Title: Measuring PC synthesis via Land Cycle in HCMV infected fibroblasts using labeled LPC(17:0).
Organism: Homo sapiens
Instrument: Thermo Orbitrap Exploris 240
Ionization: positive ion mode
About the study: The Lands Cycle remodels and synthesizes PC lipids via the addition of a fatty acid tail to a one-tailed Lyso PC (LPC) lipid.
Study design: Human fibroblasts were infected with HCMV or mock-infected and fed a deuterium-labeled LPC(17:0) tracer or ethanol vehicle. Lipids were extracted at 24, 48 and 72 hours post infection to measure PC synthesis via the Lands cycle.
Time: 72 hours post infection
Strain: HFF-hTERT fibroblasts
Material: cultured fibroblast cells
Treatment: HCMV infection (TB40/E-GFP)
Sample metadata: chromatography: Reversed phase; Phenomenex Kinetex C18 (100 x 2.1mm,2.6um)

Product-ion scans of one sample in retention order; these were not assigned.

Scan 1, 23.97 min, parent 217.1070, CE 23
strong (>30%): 217.1067
medium (5-30%): 87.0870 115.0742 123.8308

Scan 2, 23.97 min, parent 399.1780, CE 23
strong (>30%): 399.1777
weak (<5%): 57.0840 74.0773 157.8557 271.3049

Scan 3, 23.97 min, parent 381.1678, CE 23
strong (>30%): 381.1671
medium (5-30%): 71.0916 312.8591 335.2629 372.2309

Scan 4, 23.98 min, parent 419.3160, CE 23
strong (>30%): 88.9784 140.0710 152.9424 234.7430 252.9012 383.7760

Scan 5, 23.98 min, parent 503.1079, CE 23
strong (>30%): 281.0503 299.0621 415.0368 503.1069
medium (5-30%): 79.0220 149.0447 167.0551 190.9280 201.9112 380.8876

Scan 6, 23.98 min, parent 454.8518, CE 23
strong (>30%): 203.0849
medium (5-30%): 63.9210 166.7935 237.1888 303.2491

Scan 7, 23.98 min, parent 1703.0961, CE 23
strong (>30%): 156.3509 165.3576 186.0656 317.0570 423.4513 513.5078 897.8780

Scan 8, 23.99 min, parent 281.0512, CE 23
strong (>30%): 102.0797 130.0246 189.8589 281.0508

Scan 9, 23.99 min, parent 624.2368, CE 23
strong (>30%): 126.1340 239.0949 295.1036 369.1233 450.4850 541.5221

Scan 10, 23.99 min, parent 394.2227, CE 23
strong (>30%): 55.0749 104.1445 166.1895 182.0843 237.1331 380.8431

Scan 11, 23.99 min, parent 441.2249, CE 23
strong (>30%): 441.2242
weak (<5%): 63.0388 70.9433 85.9535 246.8651 287.0670 402.9602 407.0451

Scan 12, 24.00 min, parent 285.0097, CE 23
strong (>30%): 71.9572 111.8630 116.1398 175.0224 175.9691 202.0656 205.2438 215.7546
